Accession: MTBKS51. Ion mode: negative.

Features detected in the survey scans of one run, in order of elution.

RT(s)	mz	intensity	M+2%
322	146.937	1.5e1	-
322	112.984	9.1e0	-
323	469.162	1.9e1	-
323	162.980	1.1e1	-
323	485.073	1.6e1	-
323	577.161	1.4e1	-
323	853.293	9.9e0	-
323	983.329	6.1e0	-
324	799.200	3.7e1	-
325	501.163	5.1e1	-
325	223.097	3.6e1	-
325	179.108	3.5e1	-
326	708.110	3.3e1	-
326	730.047	2.6e1	-
326	115.920	1.8e1	-
326	100.933	1.5e1	-
326	969.377	1.4e1	-
326	146.940	1.1e1	-
326	223.059	4.3e1	-
326	367.105	3.1e1	-
326	611.110	1.4e1	-
326	135.115	1.2e1	-
327	717.078	2.6e1	-
327	573.162	2.4e1	-
327	762.015	1.9e1	-
327	853.328	5.4e0	-
327	613.153	3.6e1	-
327	183.018	1.1e1	-
327	907.291	7.1e0	-
328	133.016	1.9e1	-
328	681.365	3.7e1	-
328	535.312	2.5e1	-
328	173.872	1.2e1	-
328	445.115	1.2e1	-
328	428.111	9.2e0	-
329	683.383	1.3e1	-
329	537.319	6.2e0	-
329	102.949	2.9e1	-
329	134.988	1.4e1	-
330	103.920	1.8e1	-
330	731.045	1.5e1	-
330	660.264	1.2e1	-
330	190.930	1.0e1	-
331	179.113	9.6e0	-
331	187.098	4.2e1	-
331	125.098	3.2e1	-
331	427.098	2.0e1	-
331	462.093	1.3e1	-
331	845.248	5.9e0	-
332	134.994	1.1e1	-
332	825.327	3.3e1	-
333	826.314	1.8e1	-
333	178.979	1.4e1	-
333	137.013	4.8e1	-
333	501.158	2.7e1	-
333	853.327	1.3e1	-
333	532.086	1.1e1	-
334	257.135	1.5e1	-
334	118.995	1.1e1	-
334	757.233	3.9e1	-
334	805.274	8.1e0	-
334	765.271	6.1e0	-
334	923.344	4.1e0	-
335	419.140	1.3e1	-
335	115.924	1.9e1	-
335	759.246	9.1e0	-
336	731.166	5.1e0	-
336	144.927	8.1e0	-
337	206.974	2.4e1	-
338	600.110	1.6e1	-
338	555.146	7.1e0	-
338	118.933	5.1e0	-
338	183.017	1.6e1	-
338	593.143	1.6e1	-
338	471.177	1.5e1	-
339	523.348	3.2e1	-
339	225.117	5.1e1	-
339	174.870	1.2e1	-
340	225.112	5.3e1	-
340	183.013	1.6e1	-
341	137.010	5.4e1	-
341	730.053	1.9e1	-
341	112.987	1.0e1	-
341	179.108	1.5e1	-
341	103.921	1.4e1	-
341	173.876	1.2e1	-
341	190.929	1.2e1	-
341	533.275	5.1e0	-
342	427.148	5.2e1	-
343	146.941	1.7e1	-
343	162.983	1.2e1	-
343	115.921	2.9e1	-
343	640.070	2.6e1	-
343	561.332	8.1e0	-
343	385.162	8.1e0	-
343	849.239	6.1e0	-
344	587.162	5.8e1	-
344	544.167	3.4e1	-
345	546.095	2.9e1	-
345	678.137	2.6e1	-
345	118.996	1.0e1	-
345	690.094	2.2e1	-
345	837.017	7.7e0	-
345	114.940	6.4e0	-
345	931.249	4.4e0	-
346	521.333	5.0e1	-
346	779.299	4.2e1	-
346	861.206	2.5e1	-
346	786.082	1.8e1	-
346	174.875	1.0e1	-
346	645.213	9.3e0	-
346	739.086	9.1e0	-
346	517.149	8.1e0	-
346	799.227	4.3e0	-
347	777.287	2.7e1	-
347	839.294	4.8e1	-
347	677.131	3.9e1	-
347	732.083	1.5e1	-
347	614.164	1.0e1	-
347	462.103	9.1e0	-
348	745.299	4.7e1	-
348	789.285	2.6e1	-
348	133.012	1.4e1	-
348	684.216	8.1e0	-
349	102.951	2.5e1	-
349	115.922	2.0e1	-
349	684.242	1.3e1	-
350	206.976	2.1e1	-
350	218.874	1.0e1	-
350	535.304	8.1e0	-
350	749.315	5.4e0	-
351	101.944	5.1e0	-
351	103.919	1.8e1	-
351	165.908	4.1e0	-
351	114.940	4.1e0	-
352	146.942	1.7e1	-
352	112.983	9.1e0	-
352	101.940	8.1e0	-
352	464.107	5.4e1	-
352	352.846	5.1e0	-
353	521.327	3.7e1	-
353	546.099	3.6e1	-
353	162.983	1.8e1	-
353	118.933	1.1e1	-
353	521.336	5.1e1	-
354	837.327	1.0e1	-
354	839.320	7.1e0	-
355	523.343	2.5e1	-
355	206.973	2.2e1	-
355	524.050	1.4e1	-
355	561.318	1.6e1	-
355	134.987	1.2e1	-
355	112.987	1.0e1	-
355	793.281	9.1e0	-
356	427.159	3.5e1	-
356	835.340	3.5e1	-
356	183.013	1.4e1	-
356	767.378	1.1e1	-
356	567.326	1.0e1	-
357	137.012	4.5e1	-
357	677.137	3.4e1	-
357	787.252	1.0e1	-
357	190.922	8.1e0	-
357	663.314	6.1e0	-
357	235.920	6.0e0	-
358	554.038	3.3e1	-
358	520.310	2.0e1	-
358	218.870	1.3e1	-
358	178.979	1.6e1	-
360	679.135	1.6e1	-
360	594.027	1.0e1	-
360	137.007	3.8e1	-
360	730.024	8.6e0	-
361	975.210	4.9e1	-
361	428.107	4.4e1	-
361	573.034	3.7e1	-
361	497.087	1.4e1	-
361	103.926	1.2e1	-
361	546.068	5.0e1	-
361	954.236	4.5e1	-
361	578.040	4.2e1	-
361	977.196	3.2e1	-
361	976.200	2.6e1	-
361	226.880	2.0e1	-
361	1024.126	1.9e1	-
361	978.215	1.8e1	-
361	531.027	1.7e1	-
361	702.972	8.1e0	-
362	532.029	4.3e1	-
362	586.041	3.9e1	-
362	998.269	3.5e1	-
362	970.234	2.7e1	-
362	1011.160	1.3e1	-
362	1003.299	1.9e1	-
362	720.947	1.3e1	-
363	496.097	3.7e1	-
363	1017.160	2.8e1	-
363	644.003	1.7e1	-
363	137.010	5.0e1	-
364	102.952	2.3e1	-
364	587.031	2.1e1	-
364	372.121	1.3e1	-
364	584.239	9.1e0	-
364	100.933	1.6e1	-
364	825.346	1.4e1	-
365	103.921	1.7e1	-
366	263.150	2.1e1	-
366	654.089	1.0e1	-
367	171.105	1.5e1	-
367	563.340	2.1e1	-
367	571.274	9.1e0	-
368	429.170	4.9e1	-
368	225.118	2.8e1	-
368	118.997	1.0e1	-
368	519.308	3.8e1	-
368	181.122	1.9e1	-
368	146.937	1.4e1	-
368	174.876	1.2e1	-
368	207.101	9.1e0	-
368	112.989	9.1e0	-
369	225.112	3.3e1	-
369	561.331	1.9e1	-
369	145.929	1.3e1	-
369	118.990	8.1e0	-
370	521.322	3.0e1	-
371	100.931	2.2e1	-
371	341.107	6.1e0	-
371	522.341	9.1e0	-
371	825.329	5.1e0	-
372	789.257	4.5e1	-
372	823.287	1.8e1	-
372	727.279	1.0e1	-
372	837.306	1.2e1	-
372	563.321	1.1e1	-
372	562.326	8.1e0	-
372	874.214	8.1e0	-
373	790.276	1.9e1	-
373	613.148	9.1e0	-
373	599.259	6.1e0	-
373	551.174	3.9e1	-
373	617.255	1.0e1	-
373	495.095	9.1e0	-
373	118.992	9.1e0	-
373	101.936	7.8e0	-
374	607.356	1.8e1	-
374	491.161	1.0e1	-
374	805.250	6.0e0	-
374	824.345	5.1e0	-
374	118.928	5.1e0	-
374	744.230	4.1e0	-
374	575.306	1.0e1	-
374	190.928	8.8e0	-
374	187.850	5.1e0	-
375	146.941	2.1e1	-
375	206.968	2.0e1	-
375	183.012	1.7e1	-
375	262.864	1.2e1	-
375	133.018	7.4e0	-
375	534.290	3.0e0	-
376	174.874	1.2e1	-
376	101.942	8.8e0	-
376	585.171	6.1e0	-
376	118.996	1.0e1	-
376	125.927	7.1e0	-
377	593.173	2.1e1	-
377	923.272	3.0e0	-
378	618.266	4.1e0	-
379	659.262	1.7e1	-
379	173.874	1.2e1	-
380	610.057	2.0e1	-
380	112.984	7.1e0	-
380	206.976	2.6e1	-
381	134.987	1.8e1	-
381	262.857	8.1e0	-
382	641.116	4.1e1	-
382	572.206	1.0e1	-
382	585.164	7.9e0	-
382	179.110	5.0e1	-
382	341.104	9.1e0	-
383	640.103	5.2e1	-
383	118.995	1.3e1	-
383	712.017	1.1e1	-
383	409.066	9.1e0	-
383	527.247	5.1e0	-
383	642.121	2.2e1	-
383	135.120	1.8e1	-
383	596.125	1.4e1	-
383	185.041	1.0e1	-
383	939.340	8.1e0	-
383	704.325	3.0e0	-
384	183.015	1.5e1	-
384	637.167	6.1e0	-
385	618.262	1.1e1	-
385	607.349	8.1e0	-
386	438.024	3.1e1	-
386	134.990	1.5e1	-
386	575.122	9.3e0	-
388	492.104	1.9e1	-
388	171.879	5.1e0	-
388	118.931	5.1e0	-
388	173.876	1.5e1	-
388	134.902	5.7e0	-
389	503.305	1.1e1	-
389	611.104	9.1e0	-
389	102.952	2.9e1	-
389	174.873	1.1e1	-
390	610.093	1.6e1	-
390	223.066	8.1e0	-
390	129.932	4.1e0	-
391	146.942	1.4e1	-
391	576.321	9.1e0	-
392	145.932	1.6e1	-
392	790.243	1.2e1	-
392	739.217	6.1e0	-
392	219.869	3.0e0	-
393	206.971	2.7e1	-
393	746.198	7.1e0	-
394	101.947	7.1e0	-
394	762.238	6.1e0	-
394	112.987	6.1e0	-
395	100.934	2.5e1	-
395	604.323	1.5e1	-
395	709.373	1.1e1	-
395	744.149	4.3e0	-
395	162.985	1.6e1	-
396	145.930	1.9e1	-
396	174.878	1.3e1	-
397	603.331	3.5e1	-
397	118.994	1.2e1	-
397	561.327	1.7e1	-
397	134.989	1.4e1	-
398	545.309	1.1e1	-
398	218.876	1.1e1	-
398	217.862	8.7e0	-
399	125.931	1.0e1	-
399	469.175	6.1e0	-
399	501.289	8.9e0	-
400	117.932	1.9e1	-
400	744.218	9.1e0	-
400	225.125	9.1e0	-
400	135.901	6.1e0	-
400	739.254	5.1e0	-
401	645.256	4.5e1	-
401	601.255	2.3e1	-
401	190.930	1.2e1	-
401	173.875	1.5e1	-
401	573.282	1.2e1	-
402	147.892	6.1e0	-
402	160.897	4.9e0	-
402	103.922	1.7e1	-
402	571.271	5.1e0	-
403	144.929	1.5e1	-
403	602.260	1.3e1	-
403	535.065	3.4e1	-
403	206.975	2.8e1	-
403	104.928	4.1e0	-
404	534.059	3.1e1	-
404	174.875	1.4e1	-
404	117.934	1.2e1	-
404	615.216	6.2e0	-
404	924.250	3.0e0	-
404	137.010	4.6e1	-
404	145.931	2.4e1	-
404	623.195	1.0e1	-
404	133.008	4.1e0	-
405	172.871	9.1e0	-
405	617.276	6.1e0	-
405	125.871	4.1e0	-
406	101.935	9.6e0	-
407	647.278	8.1e0	-
407	195.914	3.0e0	-
408	125.932	9.9e0	-
408	135.901	5.1e0	-
408	112.985	6.1e0	-
408	105.940	4.1e0	-
409	178.980	1.4e1	-
409	218.870	1.0e1	-
409	127.947	3.0e0	-
409	395.788	3.0e0	-
410	134.895	8.1e0	-
410	545.315	6.9e0	-
411	206.975	3.3e1	-
411	146.941	2.7e1	-
412	115.922	3.7e1	-
412	623.299	8.1e0	-
412	173.878	1.2e1	-
412	118.995	1.1e1	-
412	174.875	1.0e1	-
412	492.114	5.1e0	-
413	605.355	1.2e1	-
413	352.856	9.1e0	-
413	938.348	3.0e0	-
414	165.902	8.1e0	-
414	125.874	5.1e0	-
415	103.922	1.7e1	-
415	114.933	8.9e0	-
415	162.896	4.1e0	-
416	444.141	4.9e1	-
416	677.120	1.6e1	-
416	605.313	9.1e0	-
